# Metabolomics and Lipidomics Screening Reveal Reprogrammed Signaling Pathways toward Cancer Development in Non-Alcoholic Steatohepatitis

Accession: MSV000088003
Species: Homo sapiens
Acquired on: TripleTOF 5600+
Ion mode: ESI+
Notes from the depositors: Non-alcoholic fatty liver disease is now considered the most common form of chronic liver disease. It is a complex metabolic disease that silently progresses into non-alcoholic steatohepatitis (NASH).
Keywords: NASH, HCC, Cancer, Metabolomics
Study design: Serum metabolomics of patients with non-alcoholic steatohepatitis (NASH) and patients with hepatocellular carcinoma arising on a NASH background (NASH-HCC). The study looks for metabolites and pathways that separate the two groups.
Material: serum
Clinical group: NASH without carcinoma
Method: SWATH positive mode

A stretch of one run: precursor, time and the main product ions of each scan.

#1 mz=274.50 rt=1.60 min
80.948:69 82.945:22 90.977:9 96.922:6 104.993:15 135.003:9 138.054:7 138.906:8 144.102:28 149.024:42 150.019:9 160.036:33 161.034:6 162.051:20 165.013:10 191.040:8 203.053:100 204.056:12 214.008:9 221.018:12 225.035:13 258.110:8

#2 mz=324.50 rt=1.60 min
80.947:37 82.944:15 96.920:5 132.987:6 134.017:6 136.047:7 138.052:7 138.905:11 140.903:6 154.967:8 160.034:28 162.049:18 187.056:7 191.039:20 194.957:5 196.863:5 203.051:100 204.057:16 214.004:5 216.921:12 280.088:6 301.134:5

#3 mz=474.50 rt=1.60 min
80.948:55 82.945:23 160.036:73 162.051:55 191.041:67 196.866:72 198.862:61 200.858:27 203.052:60 206.893:26 216.922:61 226.952:24 254.823:82 256.821:100 258.817:43 280.091:33 280.962:23 312.783:41 314.780:68 316.777:50 338.917:30 342.063:31

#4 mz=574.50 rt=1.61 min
80.947:20 160.033:44 162.049:29 191.040:50 196.864:33 198.861:53 203.050:32 206.894:21 216.921:27 254.824:58 256.821:100 258.817:48 271.962:22 277.956:20 280.093:31 335.906:29 338.918:39 342.066:17 370.739:18 372.737:42 374.735:36 382.767:17

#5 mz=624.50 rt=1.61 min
160.033:28 191.039:54 196.864:36 198.861:37 203.052:65 216.921:31 254.822:59 256.819:100 258.816:52 280.091:36 314.778:25 338.918:29 370.735:20 372.734:32 374.731:29 428.699:24 430.693:59 432.693:52 434.692:20 488.653:32 610.179:27 615.133:23

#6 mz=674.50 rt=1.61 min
160.036:27 191.041:55 203.053:84 216.923:27 254.825:67 256.823:69 258.819:54 280.095:51 314.782:34 370.744:32 372.739:50 374.735:29 430.696:50 432.696:40 434.695:27 486.651:32 488.653:69 490.651:100 511.787:25 548.610:32 550.615:26 658.696:26

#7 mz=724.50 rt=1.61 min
138.052:13 191.039:24 203.054:100 219.028:19 254.827:22 256.822:24 258.820:13 280.094:28 372.736:32 374.734:19 383.113:41 428.704:13 430.699:26 432.697:32 434.692:16 480.838:13 488.657:13 490.654:15 546.617:25 548.616:36 550.612:27 606.577:15

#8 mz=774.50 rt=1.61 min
203.052:100 256.821:28 383.114:39 430.696:50 432.693:47 488.654:43 490.651:58 546.608:47 548.611:58 550.607:48 604.566:55 606.568:74 608.565:61 610.559:37 662.523:32 664.525:51 666.521:59 668.523:41 682.497:29 722.481:47 724.477:46 726.473:30

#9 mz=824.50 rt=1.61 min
203.053:100 383.118:45 432.691:27 488.654:31 490.651:27 546.612:26 548.611:28 550.610:24 606.563:28 662.532:31 664.527:47 666.523:50 668.522:37 722.493:31 724.488:39 726.483:25 778.459:26 780.451:57 782.450:64 784.442:45 786.432:31 802.425:31

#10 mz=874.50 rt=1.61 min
191.040:12 203.053:100 219.029:16 280.090:13 383.117:48 488.650:11 490.652:11 662.531:11 664.525:16 666.526:11 680.505:13 738.450:11 741.618:12 778.444:18 780.446:26 782.447:30 784.443:18 800.420:11 857.536:11 859.544:12 861.525:10 863.537:12

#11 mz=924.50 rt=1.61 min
203.052:100 383.116:49 548.611:23 550.607:22 606.567:20 608.561:23 722.492:23 726.471:26 778.445:24 780.443:44 782.442:40 784.439:54 786.434:45 788.430:30 794.432:25 796.415:50 798.416:42 800.409:35 802.412:28 910.630:23 916.550:22 922.625:20

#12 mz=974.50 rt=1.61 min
191.040:20 203.054:62 383.118:34 664.522:24 666.531:27 778.452:48 780.449:90 782.445:100 784.438:90 786.443:46 788.449:22 794.425:24 796.424:48 798.417:53 800.414:60 802.414:34 861.538:26 954.326:23 956.322:49 958.316:44 960.313:41 972.298:20

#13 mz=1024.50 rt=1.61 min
203.053:54 219.028:17 383.119:44 666.530:15 778.454:41 780.452:81 782.446:100 784.441:83 786.440:56 788.453:27 790.455:17 794.429:28 796.422:42 798.420:57 800.416:42 802.419:18 812.399:16 859.542:16 863.529:24 1014.280:22 1016.277:28 1018.273:19

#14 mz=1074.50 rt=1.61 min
203.052:79 383.113:47 778.444:41 780.446:98 782.450:100 784.435:75 786.438:56 796.419:40 798.416:32 800.416:30 863.522:32 892.546:34 954.333:31 956.322:45 958.324:30 976.488:32 1051.378:34 1053.406:35 1054.419:33 1055.404:41 1064.412:30 1072.235:34

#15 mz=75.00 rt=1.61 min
53.001:4 55.053:13 56.050:7 57.056:8 58.064:16 59.057:68 59.860:4 60.042:100 61.039:32 70.064:34 72.079:4

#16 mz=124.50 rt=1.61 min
55.054:10 56.050:8 57.057:3 58.065:34 59.071:11 60.044:11 68.049:3 70.064:100 71.066:9 72.080:19 80.947:4 83.060:3 84.080:29 85.081:3 102.055:4 104.105:3 114.064:9 116.069:13 117.068:3 118.085:26 119.087:3

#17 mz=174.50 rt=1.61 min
58.064:12 59.061:22 60.079:24 70.063:59 80.946:29 84.043:23 84.080:18 85.027:31 102.090:13 103.037:36 116.069:16 118.085:63 130.086:17 143.117:17 145.049:10 157.096:32 158.093:11 160.096:11 162.111:100 163.115:18 166.082:21 171.074:13

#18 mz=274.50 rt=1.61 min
80.947:75 82.943:25 90.976:11 96.921:7 104.991:13 135.001:9 138.051:8 138.904:7 144.101:29 149.022:43 150.020:7 154.968:7 160.034:35 161.033:7 162.049:25 165.013:14 203.051:100 204.055:19 214.004:8 221.018:8 225.035:15 258.111:9

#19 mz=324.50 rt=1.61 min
80.946:37 82.944:12 90.975:7 132.984:6 136.047:8 138.051:7 138.905:10 140.902:6 154.967:6 158.962:6 160.033:28 161.031:5 162.048:18 187.056:8 191.040:22 196.865:6 203.051:100 204.055:12 216.922:10 280.091:7 280.960:5 301.138:7

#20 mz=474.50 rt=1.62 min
80.948:58 160.034:82 162.050:65 191.041:72 196.864:86 198.861:96 203.052:83 216.921:89 218.919:33 226.948:41 254.823:79 256.820:100 258.817:56 277.952:30 280.090:37 280.960:34 312.782:51 314.780:76 316.775:60 335.910:33 338.920:34 341.013:34

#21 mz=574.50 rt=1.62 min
160.033:46 162.049:33 191.038:46 196.863:42 198.860:42 203.051:36 206.892:19 216.922:32 226.949:18 254.821:50 256.818:100 258.814:49 271.961:22 280.089:36 333.909:17 335.908:30 337.914:21 338.918:32 342.062:18 370.737:21 372.739:40 374.734:38

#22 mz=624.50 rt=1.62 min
160.033:37 191.039:47 196.864:34 198.862:34 203.051:100 216.921:33 254.822:67 256.820:88 258.814:43 280.090:38 314.778:29 338.921:26 372.739:32 374.732:32 383.112:30 428.696:42 430.692:67 432.689:68 434.686:47 490.652:26 610.179:43 611.178:26

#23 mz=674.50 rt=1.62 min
160.034:29 162.049:18 191.041:37 196.866:18 198.861:18 203.053:100 216.922:29 254.823:57 256.822:57 258.819:38 280.093:31 312.784:20 314.779:25 370.740:17 372.740:26 374.734:28 383.118:22 430.695:26 432.697:28 486.657:19 488.656:44 490.653:49

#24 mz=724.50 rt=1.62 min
160.031:12 191.040:22 203.053:100 216.922:12 219.026:15 254.822:12 256.819:23 280.089:18 372.738:23 374.730:20 383.116:35 430.697:22 432.695:19 434.691:13 488.655:10 528.783:12 546.615:20 548.605:25 550.612:20 608.559:11 630.716:11 704.646:10

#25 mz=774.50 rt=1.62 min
203.052:100 256.819:30 372.735:29 383.116:35 430.696:51 432.693:41 434.690:34 488.655:48 490.652:52 546.611:47 548.610:59 550.605:45 604.573:45 606.570:61 608.565:63 610.561:32 662.530:34 664.527:46 666.527:56 668.523:36 722.481:37 724.479:38

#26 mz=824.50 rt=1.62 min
191.039:26 203.052:100 280.092:26 383.115:51 432.691:30 488.654:31 546.610:30 548.610:32 550.598:36 606.568:34 662.531:26 664.523:54 666.519:52 668.518:31 720.485:34 722.478:33 724.484:38 780.446:53 782.430:80 784.433:62 786.433:41 802.414:38

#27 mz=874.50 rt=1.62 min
191.041:28 203.052:100 280.092:28 383.113:54 666.518:26 682.501:26 740.464:26 778.456:41 780.444:78 782.445:82 784.441:39 796.420:32 798.412:31 802.403:25 853.529:26 855.529:30 857.535:24 859.531:34 861.533:28 862.570:26 865.543:25 871.524:35

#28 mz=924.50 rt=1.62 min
203.053:100 219.025:26 383.117:77 548.614:34 608.568:24 722.497:30 724.489:24 780.450:40 782.440:45 784.441:60 786.436:50 788.449:31 796.419:55 798.411:64 800.404:59 802.416:28 814.406:32 904.535:24 905.622:26 908.576:41 912.617:28 918.663:24

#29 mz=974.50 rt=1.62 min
203.051:63 383.113:39 664.524:27 778.443:43 780.441:84 782.439:100 784.437:78 786.431:37 788.432:29 794.406:28 796.415:50 798.411:52 800.415:44 802.411:22 863.528:22 954.325:26 955.610:26 956.321:37 958.306:49 960.305:24 962.307:24 972.294:24

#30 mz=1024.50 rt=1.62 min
203.052:51 383.115:30 666.529:17 778.443:52 780.446:70 782.442:100 784.445:67 786.431:48 788.439:19 794.422:30 796.425:47 798.412:47 800.413:38 802.412:24 861.537:16 890.554:18 1001.581:16 1003.575:14 1014.282:33 1016.273:24 1018.278:18 1020.260:14
